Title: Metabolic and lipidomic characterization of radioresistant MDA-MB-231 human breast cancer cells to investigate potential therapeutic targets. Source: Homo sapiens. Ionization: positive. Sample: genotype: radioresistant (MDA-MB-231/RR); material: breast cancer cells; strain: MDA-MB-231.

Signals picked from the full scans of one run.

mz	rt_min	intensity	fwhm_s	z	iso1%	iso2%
800.1	0.01	4.8e4	3	-	-	-
1010.7	0.02	1.0e5	2	-	-	-
761.6	0.03	6.0e4	2	-	-	-
786.2	0.03	5.7e4	1	-	-	-
818.1	0.03	4.5e4	3	-	-	-
1011.4	0.03	1.7e5	10	-	-	-
802.4	0.03	7.7e4	2	-	-	-
1009.3	0.03	5.4e4	3	-	-	-
584.7	0.03	4.0e4	1	-	-	-
760.5	0.04	1.1e5	2	-	-	-
788.7	0.04	4.6e4	1	-	-	-
761.4	0.05	6.8e4	5	-	-	-
585.4	0.05	5.3e4	1	-	-	-
507.6	0.05	4.9e4	3	-	-	-
818.4	0.05	4.5e4	2	-	-	-
803.4	0.06	1.0e5	6	-	-	-
802.9	0.06	1.1e5	1	-	-	-
801.2	0.06	1.0e5	4	-	-	-
720.4	0.06	4.6e4	4	-	-	-
1009.2	0.06	4.2e4	8	-	-	-
760.6	0.06	1.1e5	3	1	54	25
1012.3	0.07	1.3e5	9	1	51	-
585.1	0.07	7.0e4	4	1	47	-
788.0	0.07	6.7e4	2	-	-	-
818.1	0.07	4.2e4	3	-	-	-
802.5	0.07	1.1e5	3	-	-	-
1012.7	0.07	1.1e5	1	-	-	-
819.8	0.07	4.6e4	8	-	-	-
820.4	0.07	4.1e4	4	1	66	-
895.5	0.07	4.1e4	3	-	-	-
786.8	0.08	1.0e5	2	-	-	-
818.6	0.09	5.3e4	6	-	-	-
800.7	0.10	9.8e4	9	-	-	-
786.6	0.10	8.1e4	1	-	-	-
802.2	0.10	7.1e4	6	-	-	-
760.2	0.10	6.1e4	3	-	-	-
507.6	0.11	5.0e4	6	-	-	-
819.1	0.11	6.3e4	8	-	-	-
585.1	0.12	6.0e4	4	-	-	-
592.7	0.12	4.1e4	5	-	-	-
